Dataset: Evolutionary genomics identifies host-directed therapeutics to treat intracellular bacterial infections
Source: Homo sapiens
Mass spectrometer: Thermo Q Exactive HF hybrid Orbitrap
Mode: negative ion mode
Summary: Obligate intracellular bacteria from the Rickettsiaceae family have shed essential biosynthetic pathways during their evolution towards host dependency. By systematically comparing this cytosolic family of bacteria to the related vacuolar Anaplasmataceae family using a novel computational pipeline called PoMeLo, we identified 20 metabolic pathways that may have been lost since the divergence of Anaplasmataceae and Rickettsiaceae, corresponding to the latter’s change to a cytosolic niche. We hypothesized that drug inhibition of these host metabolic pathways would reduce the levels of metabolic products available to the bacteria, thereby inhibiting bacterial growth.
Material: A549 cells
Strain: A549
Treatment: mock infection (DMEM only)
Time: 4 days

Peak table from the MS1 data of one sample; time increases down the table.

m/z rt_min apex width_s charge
796.264 6.37 1.9e5 4 -
804.295 6.38 1.7e6 4 1
301.787 6.38 7.8e5 5 -
1522.159 6.38 5.4e5 5 1
701.590 6.38 2.1e5 2 -
473.283 6.38 1.9e5 4 -
437.291 6.38 3.6e5 61 -
1470.093 6.38 3.5e5 4 1
592.532 6.38 3.1e5 6 -
736.368 6.38 2.7e5 4 -
763.525 6.38 2.4e5 5 -
329.249 6.38 1.9e5 14 -
1033.807 6.38 1.8e5 7 -
676.529 6.39 7.4e5 6 -
1428.081 6.39 4.8e5 5 1
682.507 6.39 3.3e5 4 1
365.342 6.39 2.4e5 15 -
1482.094 6.39 2.4e5 3 1
705.756 6.39 2.1e5 3 -
1444.076 6.39 2.0e5 6 1
596.547 6.39 1.8e5 8 -
695.363 6.39 1.7e5 3 -
699.523 6.40 9.6e5 4 -
685.506 6.40 6.0e5 5 1
1505.107 6.40 4.0e5 4 -
493.360 6.40 3.2e5 12 -
681.568 6.40 3.2e5 19 1
884.638 6.40 2.9e5 9 -
1499.157 6.40 2.6e5 13 -
441.395 6.41 2.7e5 3 -
1562.152 6.41 2.7e5 3 1
1082.820 6.41 2.7e5 6 1
750.157 6.41 2.5e5 2 -
1495.096 6.41 2.4e5 7 -
700.181 6.41 2.1e5 2 -
727.588 6.41 1.8e5 3 -
1502.094 6.41 1.5e6 4 1
780.556 6.41 9.9e5 5 -
677.534 6.41 3.5e5 5 1
439.307 6.41 3.3e5 32 -
813.543 6.41 3.0e5 5 -
778.600 6.42 4.2e5 6 1
635.490 6.42 3.5e5 4 -
1520.108 6.42 3.2e5 5 1
771.566 6.42 2.5e5 6 -
235.121 6.42 2.0e5 7 -
1478.096 6.43 8.8e5 5 1
832.549 6.43 4.2e5 6 1
793.616 6.43 3.9e5 4 -
1456.099 6.43 2.2e5 7 -
923.660 6.43 1.8e5 9 -
935.598 6.44 2.8e5 7 1
674.351 6.44 8.4e5 4 1
711.522 6.44 7.7e5 4 1
829.649 6.44 6.7e5 5 -
1548.171 6.44 1.8e5 4 -
843.666 6.45 1.4e6 5 1
856.646 6.45 1.2e6 5 1
757.559 6.45 8.4e5 8 -
882.624 6.45 6.9e5 6 -
781.560 6.45 5.5e5 5 -
803.632 6.45 5.4e5 5 -
1512.135 6.45 5.4e5 5 1
1538.152 6.45 3.7e5 7 1
708.522 6.45 2.7e5 6 1
1052.694 6.45 2.2e5 4 -
817.649 6.46 7.6e5 4 1
812.384 6.46 3.9e5 4 -
796.389 6.46 3.6e5 4 1
810.405 6.46 3.5e5 3 1
802.568 6.46 4.1e5 4 -
878.629 6.46 2.4e5 4 1
922.656 6.46 2.2e5 11 -
756.556 6.47 1.5e6 9 -
734.372 6.47 8.3e5 4 1
1488.139 6.47 4.0e5 5 1
758.562 6.47 2.3e5 8 -
1099.273 6.47 1.9e5 4 -
746.572 6.47 1.7e5 4 1
748.388 6.48 8.7e5 4 1
1100.276 6.48 2.2e5 4 1
606.377 6.48 1.8e5 4 -
803.594 6.49 8.3e5 5 -
826.400 6.49 4.3e5 4 1
678.326 6.49 2.2e5 4 -
813.387 6.49 1.9e5 4 -
223.028 6.49 5.0e5 4 -
239.060 6.49 3.2e5 4 -
1490.150 6.49 2.9e5 5 1
1594.206 6.49 2.5e5 3 1
1514.152 6.52 5.2e5 9 1
928.629 6.52 3.9e5 8 1
852.661 6.52 2.3e5 5 -
795.635 6.52 1.9e5 5 -
1540.167 6.52 4.6e5 6 -
599.490 6.52 2.5e5 4 1
779.579 6.53 2.5e5 5 -
915.616 6.53 2.1e5 10 -
577.415 6.53 1.8e5 13 -
866.467 6.54 2.3e5 7 1
1541.172 6.55 2.8e5 6 -
772.587 6.55 7.0e5 7 1
301.796 6.55 4.2e5 3 -
852.451 6.55 2.9e5 7 1
847.071 6.55 1.7e5 6 -
797.582 6.55 1.7e5 9 -
849.597 6.56 1.7e5 11 -
914.613 6.57 4.0e5 8 -
658.507 6.57 3.3e5 4 1
850.638 6.58 3.9e5 5 -
808.389 6.58 2.2e5 4 -
1497.110 6.58 2.1e5 6 -
768.944 6.58 1.9e5 6 -
906.661 6.58 1.7e5 6 -
661.506 6.58 5.9e5 5 1
608.491 6.58 5.4e5 11 -
611.490 6.59 9.8e5 11 1
675.521 6.59 7.7e5 7 -
850.436 6.59 1.8e5 5 -
508.376 6.59 1.8e5 13 -
1582.178 6.60 5.8e5 5 1
880.645 6.60 4.6e5 10 -
522.525 6.60 2.0e5 4 -
1538.117 6.60 7.0e5 4 1
866.631 6.60 2.5e5 11 1
850.559 6.61 3.7e5 5 1
836.544 6.62 2.0e5 5 -
1496.106 6.62 1.8e5 6 -
831.553 6.62 1.7e5 2 -
1566.186 6.63 2.6e5 5 1
1488.103 6.63 2.0e5 2 1
585.522 6.63 1.0e6 3 1
818.630 6.63 9.8e5 6 1
598.517 6.63 2.2e5 4 -
940.628 6.63 2.0e5 5 1
720.337 6.64 2.2e5 5 -
954.644 6.64 1.9e5 4 -
764.561 6.65 1.1e6 9 1
816.615 6.65 5.6e5 5 -
896.641 6.65 3.7e5 6 1
1163.752 6.65 3.3e5 6 1
608.545 6.65 3.1e5 4 -
558.503 6.65 2.9e5 3 1
704.512 6.65 2.2e5 4 -
839.630 6.65 2.2e5 5 -
601.461 6.65 1.9e5 8 -
875.611 6.65 1.8e5 3 -
830.631 6.66 1.3e6 4 1
882.664 6.66 8.9e5 6 1
684.522 6.66 5.4e5 5 1
1277.847 6.66 3.5e5 4 1
309.173 6.66 3.4e5 4 -
1532.163 6.66 3.2e5 4 1
628.481 6.66 3.1e5 4 1
297.153 6.66 2.6e5 4 -
1590.183 6.66 2.3e5 4 1
898.657 6.66 1.4e6 10 1
687.521 6.66 1.4e6 4 1
724.331 6.66 1.3e6 5 1
600.514 6.66 1.2e6 4 1
265.148 6.66 8.2e5 5 1
325.184 6.66 6.4e5 7 1
868.647 6.66 5.1e5 6 -
714.303 6.66 5.0e5 4 1
353.200 6.66 2.4e5 4 -
1464.105 6.66 1.7e5 4 1
855.668 6.67 1.3e6 6 -
884.639 6.67 1.0e6 11 1
855.625 6.67 8.7e5 11 -
311.169 6.67 7.7e5 5 1
607.543 6.67 7.3e5 5 -
1559.183 6.67 6.8e5 4 1
564.536 6.67 4.6e5 5 -
1542.185 6.67 4.1e5 4 -
678.530 6.67 3.1e5 4 -
1568.198 6.67 2.6e5 4 -
1473.110 6.67 1.7e5 7 1
1310.099 6.68 4.3e5 4 1
1522.121 6.68 3.9e5 4 1
721.333 6.68 3.2e5 6 -
1540.169 6.68 2.9e5 5 -
795.634 6.68 2.1e5 6 1
1544.195 6.68 1.8e5 3 -
609.494 6.68 1.8e5 11 -
634.506 6.69 9.3e5 11 1
1555.218 6.69 4.0e5 5 1
716.556 6.70 2.8e5 18 -
1076.831 6.70 2.2e5 7 -
845.675 6.70 1.9e5 4 -
854.630 6.71 1.4e6 6 -
666.365 6.71 6.9e5 4 1
734.373 6.71 2.8e5 4 -
829.646 6.71 2.5e5 5 -
1514.114 6.71 1.9e5 8 -
1498.123 6.71 1.2e6 6 1
840.615 6.71 1.1e6 5 1
812.385 6.71 9.0e5 4 1
488.378 6.71 8.4e5 4 1
594.548 6.71 3.6e5 4 -
881.647 6.71 2.8e5 12 -
1585.197 6.71 2.0e5 8 1
591.549 6.71 1.7e5 3 -
826.399 6.72 9.8e5 4 1
608.566 6.72 4.6e5 4 1
744.187 6.72 3.9e5 4 -
416.022 6.72 3.7e5 4 -
809.386 6.72 3.1e5 4 -
1460.107 6.72 2.2e5 5 1
744.929 6.73 3.4e5 4 -
744.205 6.73 2.3e5 4 -
808.554 6.73 2.2e5 8 -
1077.834 6.73 2.0e5 8 -
402.007 6.73 1.8e5 5 -
715.549 6.74 1.1e6 11 -
1512.099 6.74 3.8e5 6 1
929.608 6.74 2.2e5 7 1
684.433 6.74 1.9e5 15 -
1494.130 6.74 2.5e5 4 -
826.560 6.75 1.0e6 8 1
1516.134 6.75 4.8e5 6 1
807.551 6.75 4.2e5 7 -
1540.148 6.75 2.3e5 2 -
819.640 6.75 2.0e5 6 -
383.175 6.75 1.7e5 19 -
812.545 6.77 5.2e5 9 1
1524.137 6.77 3.5e5 6 1
840.660 6.77 1.9e5 8 -
782.572 6.77 1.1e6 6 1
1543.214 6.77 3.6e5 4 1
793.390 6.77 2.3e5 5 1
636.558 6.77 1.7e5 6 -
843.665 6.78 1.5e6 5 1
810.406 6.78 7.9e5 4 1
654.497 6.78 5.6e5 6 1
301.796 6.78 2.4e5 3 -
796.389 6.79 8.9e5 4 1
650.574 6.79 2.8e5 4 -
681.515 6.79 2.0e5 6 -
804.617 6.79 1.1e6 5 1
790.599 6.79 8.7e5 4 1
748.367 6.79 6.2e5 6 1
409.405 6.79 4.7e5 6 1
889.704 6.79 4.4e5 5 1
866.676 6.79 3.9e5 5 -
906.662 6.79 1.9e5 9 1
676.590 6.79 1.8e5 4 1
869.644 6.80 4.4e5 6 -
875.689 6.80 2.3e5 4 1
1516.164 6.81 2.4e5 3 -
772.579 6.82 1.4e6 12 -
740.562 6.82 1.1e6 8 1
852.576 6.82 2.7e5 5 -
867.678 6.82 2.4e5 5 -
680.513 6.82 3.1e5 7 -
882.662 6.83 7.9e5 6 -
1103.734 6.83 1.9e5 5 1
813.615 6.84 8.0e5 6 1
912.632 6.84 3.5e5 5 1
847.612 6.84 3.5e5 4 1
861.644 6.84 3.2e5 7 -
1542.185 6.84 2.8e5 5 1
839.630 6.84 2.7e5 5 -
773.582 6.85 3.7e5 10 -
732.557 6.85 3.4e5 5 1
898.615 6.85 3.2e5 4 1
911.659 6.85 2.0e5 11 -
633.620 6.85 3.1e5 5 1
1578.237 6.85 1.7e5 6 1
1524.170 6.87 4.7e5 4 1
869.682 6.87 2.1e5 3 -
683.527 6.88 1.1e6 5 1
669.511 6.88 9.6e5 4 1
1494.942 6.88 3.7e5 6 1
840.416 6.88 3.3e5 5 -
666.512 6.88 2.0e5 5 -
802.577 6.88 7.0e5 5 1
873.677 6.88 6.3e5 5 1
781.595 6.88 5.9e5 7 -
883.697 6.88 2.7e5 3 1
789.614 6.89 7.5e5 6 1
886.656 6.89 3.7e5 8 -
301.787 6.89 3.6e5 7 -
854.431 6.89 3.6e5 4 1
820.549 6.89 2.9e5 5 -
786.502 6.89 2.1e5 8 -
1532.141 6.89 2.0e5 4 1
880.647 6.89 1.7e5 4 -
857.680 6.90 8.2e5 4 -
1500.176 6.90 6.7e5 4 1
611.565 6.90 4.7e5 5 -
758.428 6.90 3.4e5 5 1
600.533 6.90 2.7e5 6 -
874.618 6.90 2.7e5 6 -
734.373 6.90 2.3e5 4 -
1084.836 6.90 2.2e5 5 -
904.288 6.90 2.0e5 5 -
1129.749 6.90 1.8e5 6 -
863.679 6.90 1.8e5 5 -
732.593 6.90 1.8e5 5 1
711.590 6.90 1.8e5 4 -
841.416 6.90 1.7e5 4 -
1506.127 6.90 5.9e5 4 1
924.673 6.90 4.1e5 12 -
843.663 6.90 2.9e5 4 -
815.560 6.90 2.8e5 5 -
937.613 6.90 2.7e5 5 -
921.279 6.90 2.1e5 5 -
888.634 6.90 1.9e5 6 1
918.305 6.91 4.7e5 4 1
910.656 6.91 3.2e5 12 -
563.553 6.91 2.9e5 6 1
809.602 6.91 2.0e5 10 -
652.565 6.91 2.0e5 6 -
824.420 6.91 1.9e5 5 1
606.559 6.92 1.5e6 4 1
861.676 6.92 9.0e5 5 1
847.661 6.92 5.5e5 4 1
629.549 6.92 3.1e5 4 1
695.527 6.92 2.2e5 5 1
1317.121 6.92 2.2e5 4 1
834.566 6.93 7.5e5 6 1
599.530 6.93 7.2e5 6 -
1291.863 6.93 4.6e5 5 1
647.587 6.93 4.3e5 6 1
782.569 6.93 3.9e5 5 1
858.621 6.93 3.6e5 7 -
1178.779 6.93 3.3e5 5 1
798.368 6.93 3.0e5 5 1
709.543 6.93 2.5e5 6 1
723.537 6.93 2.4e5 5 -
784.353 6.93 2.0e5 5 1
1085.840 6.93 1.8e5 4 -
724.536 6.93 1.8e5 4 1
1580.250 6.93 1.7e5 6 1
1192.795 6.93 9.5e5 6 1
1526.190 6.93 6.3e5 7 1
601.527 6.93 2.3e5 6 -
1552.202 6.93 2.1e5 9 1
742.575 6.93 1.9e5 7 1
602.530 6.93 1.8e5 4 -
925.676 6.95 2.4e5 13 -
857.646 6.96 7.0e5 5 -
816.633 6.96 4.8e5 5 1
1166.779 6.96 3.6e5 6 1
900.632 6.97 6.6e5 6 1
815.630 6.98 1.2e6 7 -
914.649 6.98 6.8e5 5 1
835.618 6.98 4.9e5 5 1
671.527 6.98 2.5e5 5 -
1592.257 6.98 1.8e5 5 1
685.543 6.98 5.9e5 4 -
810.647 6.98 1.8e5 7 1
758.608 6.98 1.7e5 7 1
870.669 6.99 6.4e5 6 1
808.598 6.99 2.9e5 5 -
688.518 6.99 2.9e5 5 -
508.350 6.99 2.2e5 10 -
909.682 6.99 2.1e5 4 -
873.675 7.00 6.6e5 4 1
882.662 7.00 5.8e5 6 1
823.608 7.00 3.6e5 9 -
950.688 7.00 3.5e5 5 1
846.610 7.00 3.1e5 5 -
661.498 7.00 2.8e5 4 -
810.405 7.00 2.6e5 4 1
239.060 7.00 2.6e5 4 -
936.671 7.00 2.3e5 5 1
796.390 7.00 2.3e5 4 -
869.645 7.00 1.9e5 5 -
598.517 7.00 1.9e5 7 -
887.689 7.01 1.4e6 6 1
223.028 7.01 4.4e5 4 -
1502.190 7.01 5.4e5 4 1
394.263 7.01 3.2e5 9 -
894.661 7.01 2.1e5 6 1
868.646 7.02 4.0e5 6 -
908.679 7.02 3.4e5 5 -
1191.784 7.02 3.2e5 6 -
813.540 7.02 2.0e5 4 -
810.565 7.03 1.1e6 4 1
796.550 7.03 4.1e5 4 1
1480.109 7.03 2.2e5 3 1
760.579 7.03 1.8e5 7 -
1528.210 7.04 3.8e5 4 1
301.790 7.04 3.1e5 4 -
1484.143 7.04 2.7e5 4 1
671.559 7.04 2.6e5 4 -
641.549 7.04 2.0e5 4 1
711.559 7.04 1.9e5 4 1
1458.128 7.04 7.8e5 4 1
1060.837 7.04 2.9e5 6 1
1527.159 7.04 2.2e5 4 -
1557.239 7.04 2.0e5 5 1
697.441 7.04 1.9e5 5 -
758.572 7.05 1.4e6 7 1
767.581 7.05 6.8e5 6 -
886.702 7.05 4.1e5 4 -
841.645 7.05 3.6e5 4 -
791.557 7.05 3.4e5 4 -
843.663 7.05 1.8e5 4 -
